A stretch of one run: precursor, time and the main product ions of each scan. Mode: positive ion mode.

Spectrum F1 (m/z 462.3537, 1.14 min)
59.0540[27]
108.0864[13]
117.0929[30]
175.1330[37]
195.0333[22]
233.1750[24]
262.1947[13]
291.2151[23]
341.0135[18]
407.3014[16]
425.3140[13]
445.3263[70]
453.8410[89]
462.3545[100]

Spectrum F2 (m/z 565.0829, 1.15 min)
116.9687[4]
184.0724[1]
195.0357[26]
252.9537[3]
268.9520[3]
295.0083[4]
310.9959[9]
329.0072[17]
353.0453[3]
369.8767[1]
371.0538[100]
504.1922[1]
556.3970[3]
565.0837[8]

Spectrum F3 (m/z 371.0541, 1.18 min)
59.0639[11]
116.9687[45]
129.0547[7]
134.9759[11]
195.0356[91]
232.9830[11]
268.9499[8]
293.0054[7]
310.9997[9]
329.0059[29]
353.0464[8]
353.2658[5]
353.3221[14]
371.0555[100]

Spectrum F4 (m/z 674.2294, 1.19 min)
555.1643[1]
557.1636[5]
614.1807[34]
616.1771[100]
638.1548[1]
674.2275[21]

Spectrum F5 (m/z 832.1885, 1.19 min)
355.0718[1]
521.1421[4]
542.3204[1]
550.1790[1]
557.1690[1]
594.1708[7]
614.1790[1]
616.1793[10]
638.1606[20]
656.1669[2]
772.1006[2]
772.2609[1]
814.0409[1]
832.1892[100]

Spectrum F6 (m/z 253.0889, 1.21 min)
59.0642[46]
88.9384[3]
114.9527[3]
116.9686[77]
134.9790[6]
152.9887[3]
195.0360[100]
253.0884[12]

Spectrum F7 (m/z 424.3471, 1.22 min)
59.0630[3]
85.0300[4]
107.0902[1]
149.0235[4]
195.0362[3]
230.2478[16]
239.1703[4]
245.2305[3]
374.2774[2]
394.3239[1]
406.2540[2]
407.3127[1]
407.3346[3]
424.3423[100]

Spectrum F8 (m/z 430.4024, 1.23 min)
59.0645[53]
86.0979[4]
195.0364[1]
196.0365[3]
197.1514[3]
235.1804[12]
236.1852[22]
333.3007[11]
350.3240[2]
363.2983[2]
399.2100[2]
412.2812[6]
415.2379[55]
430.3997[100]

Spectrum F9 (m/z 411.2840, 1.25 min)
116.0787[2]
195.0374[3]
200.2118[3]
217.0185[57]
217.1099[2]
232.9855[4]
293.0044[4]
348.2910[4]
369.2086[4]
393.2595[11]
393.2776[5]
394.3233[3]
402.8028[3]
411.2856[100]

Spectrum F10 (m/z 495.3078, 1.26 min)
59.0648[91]
97.0773[22]
117.1072[8]
195.0370[100]
301.1476[26]
374.9404[44]
375.0032[44]
391.0117[15]
435.1703[31]

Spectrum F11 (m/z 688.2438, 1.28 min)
557.1630[3]
571.1801[2]
628.1978[19]
630.1931[100]
688.2456[19]

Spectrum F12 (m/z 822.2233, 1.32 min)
555.1547[1]
557.1581[2]
569.1862[1]
616.1777[11]
626.2096[1]
628.1990[95]
630.1965[10]
822.2263[100]

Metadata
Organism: Homo sapiens
Study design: Lipidomics of subcutaneous white adipose tissue biopsies from patients carrying different hormone-sensitive lipase (HSL) variants. The design compares wild type, heterozygous and knockout HSL carriers.
Method: QTOF positive mode
Material: white subcutaneous adipose tissue
Dataset: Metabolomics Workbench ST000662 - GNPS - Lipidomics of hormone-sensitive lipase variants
